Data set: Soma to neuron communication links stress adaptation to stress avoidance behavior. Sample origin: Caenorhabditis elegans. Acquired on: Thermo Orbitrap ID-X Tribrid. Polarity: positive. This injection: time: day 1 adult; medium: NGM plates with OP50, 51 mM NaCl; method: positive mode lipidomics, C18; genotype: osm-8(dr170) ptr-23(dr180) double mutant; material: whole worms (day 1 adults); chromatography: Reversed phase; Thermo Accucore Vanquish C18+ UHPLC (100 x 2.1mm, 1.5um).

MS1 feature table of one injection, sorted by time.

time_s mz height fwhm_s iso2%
206 486.345 2.8e5 6 -
206 323.294 2.0e5 43 -
208 417.321 1.6e6 9 -
208 357.300 1.5e6 9 -
208 462.379 1.1e6 8 -
208 658.407 5.6e5 21 -
208 333.300 4.0e5 18 -
208 678.433 3.6e5 6 -
208 367.284 2.5e5 12 -
208 310.274 2.4e5 6 -
208 289.274 2.4e5 15 -
208 848.507 2.3e5 18 -
208 379.320 2.1e5 38 -
208 336.326 1.7e5 15 -
208 718.465 1.6e5 9 -
208 460.363 1.4e5 32 -
209 617.356 1.6e6 8 35
209 378.212 1.2e6 318 -
209 506.323 8.1e5 8 -
209 434.347 5.8e5 9 -
209 324.290 5.1e5 8 -
209 425.775 4.2e5 6 -
209 393.336 3.6e5 23 -
209 265.252 3.4e5 8 -
209 900.522 3.2e5 49 -
209 926.538 2.5e5 50 -
209 885.531 2.5e5 32 -
209 934.528 2.5e5 44 -
209 462.269 2.2e5 32 -
209 410.363 2.1e5 21 -
209 739.971 2.1e5 14 -
209 309.206 1.6e5 24 -
209 554.704 1.5e5 9 -
209 362.254 1.5e5 17 -
209 490.337 1.4e5 11 -
209 858.511 1.3e5 23 -
211 548.370 1.1e6 8 -
211 716.449 7.3e5 9 -
211 655.398 4.6e5 6 -
211 796.987 4.3e5 15 -
211 710.438 4.3e5 15 -
211 531.660 3.6e5 11 -
211 842.517 3.3e5 36 -
211 746.979 3.1e5 14 -
211 888.523 3.0e5 46 -
211 908.527 2.4e5 41 -
211 636.386 2.1e5 9 -
211 844.496 1.9e5 41 -
211 430.280 1.7e5 313 -
211 1323.804 1.7e5 8 -
211 650.440 1.6e5 9 -
211 802.487 1.4e5 6 -
211 383.242 1.4e5 8 -
212 589.327 1.1e6 9 -
212 439.389 8.2e5 6 -
212 618.378 6.9e5 9 -
212 337.274 4.2e5 17 -
212 893.536 3.8e5 46 -
212 910.544 2.4e5 29 -
212 662.907 2.2e5 12 -
212 335.294 1.9e5 20 -
212 415.320 1.7e5 6 -
212 553.255 1.7e5 8 -
212 702.535 1.6e5 43 -
212 881.559 1.5e5 18 -
212 920.548 1.4e5 50 -
212 694.405 1.4e5 12 -
214 352.321 5.4e5 11 -
214 884.528 5.0e5 41 -
214 872.529 2.6e5 33 -
214 666.434 2.6e5 12 -
214 722.460 2.3e5 6 -
214 275.258 2.1e5 9 -
214 446.347 1.9e5 14 -
214 398.363 1.8e5 36 -
214 488.321 1.5e5 140 -
214 748.455 1.5e5 15 -
214 451.302 1.4e5 6 -
215 662.403 1.5e6 12 -
215 648.423 1.4e6 12 -
215 650.402 8.1e5 8 -
215 608.392 6.4e5 11 -
215 712.414 6.0e5 11 -
215 570.457 3.7e5 44 -
215 531.995 2.8e5 8 -
215 924.522 2.6e5 102 -
215 1423.820 2.4e5 8 -
215 846.512 2.0e5 52 -
215 831.554 1.7e5 35 -
215 882.512 1.6e5 96 -
215 466.425 1.5e5 15 -
215 788.471 1.4e5 21 -
217 646.407 1.4e6 14 -
217 664.419 8.8e5 9 -
217 892.532 6.4e5 44 -
217 894.548 6.3e5 40 -
217 748.475 3.4e5 9 -
217 614.483 3.0e5 35 -
217 854.518 2.7e5 32 -
217 426.394 2.6e5 46 -
217 746.459 2.6e5 12 -
217 824.507 2.2e5 29 -
217 407.352 2.0e5 17 -
217 862.505 1.9e5 79 -
217 337.310 1.8e5 21 -
217 528.462 1.8e5 6 -
217 843.520 1.5e5 40 -
217 912.558 1.4e5 24 -
217 792.481 1.4e5 6 -
217 674.402 1.4e5 9 -
218 874.522 6.6e5 26 -
218 447.310 6.2e5 9 -
218 869.536 5.1e5 44 -
218 604.361 4.9e5 9 -
218 891.519 4.0e5 27 -
218 724.455 3.4e5 11 -
218 867.521 2.7e5 36 -
218 810.491 2.1e5 30 -
218 658.510 1.8e5 44 -
218 408.368 1.7e5 53 -
218 456.404 1.7e5 55 -
218 630.376 1.4e5 15 -
218 799.494 1.4e5 11 -
218 836.508 1.4e5 18 -
220 483.646 1.5e6 14 -
220 540.029 1.4e6 11 -
220 844.540 9.9e5 8 -
220 690.434 9.4e5 9 -
220 563.364 7.3e5 5 -
220 619.746 5.8e5 6 -
220 932.549 2.2e5 20 -
220 484.650 2.1e5 12 -
220 465.061 1.6e5 8 -
220 458.384 1.6e5 40 -
221 902.538 8.3e5 29 -
221 929.115 3.7e5 8 -
221 636.424 2.7e5 14 -
221 675.442 2.1e5 24 -
221 744.480 2.0e5 32 -
221 742.464 1.6e5 29 -
221 728.449 1.6e5 33 -
221 914.538 1.6e5 24 -
221 483.408 1.5e5 33 -
221 818.517 1.4e5 35 -
221 421.367 1.4e5 55 -
223 868.533 9.8e5 44 -
223 312.289 7.2e5 6 -
223 850.522 7.0e5 18 -
223 886.543 6.3e5 40 -
223 890.515 6.2e5 33 -
223 812.507 4.2e5 24 -
223 288.253 3.9e5 44 -
223 396.347 3.5e5 17 -
223 772.475 3.0e5 12 -
223 872.505 2.5e5 24 -
223 860.527 1.9e5 23 -
223 484.436 1.6e5 55 -
223 527.434 1.5e5 15 -
223 856.511 1.4e5 15 -
223 566.344 1.4e5 8 -
223 727.474 1.4e5 8 -
223 354.345 1.3e5 40 -
225 738.425 1.5e6 8 -
225 459.331 1.5e6 8 -
225 381.300 1.5e6 8 -
225 659.287 1.3e6 8 -
225 1290.629 1.2e6 5 -
225 695.358 1.1e6 8 -
225 251.237 9.6e5 12 -
225 351.289 7.3e5 15 -
225 315.232 6.4e5 8 -
225 517.384 5.5e5 8 -
225 622.408 5.3e5 9 -
225 710.394 5.0e5 8 -
225 866.517 4.4e5 46 -
225 904.553 4.1e5 44 -
225 399.310 3.6e5 8 -
225 916.554 3.3e5 44 -
225 502.373 3.0e5 9 -
225 368.316 2.0e5 14 -
225 784.475 1.6e5 38 -
226 353.305 3.1e5 21 -
226 438.394 2.5e5 17 -
226 828.502 2.5e5 36 -
226 890.539 2.2e5 37 -
226 816.501 1.9e5 35 -
226 800.507 1.8e5 46 -
226 756.481 1.8e5 20 -
226 500.431 1.8e5 38 -
226 874.545 1.7e5 43 -
226 736.455 1.5e5 17 -
228 1448.924 1.5e6 14 42
228 558.353 1.0e6 6 -
228 315.253 9.3e5 8 -
228 283.263 7.2e5 8 -
228 484.315 6.6e5 14 -
228 698.438 6.1e5 17 -
228 492.368 5.5e5 8 -
228 638.402 5.1e5 6 -
228 722.460 4.4e5 8 -
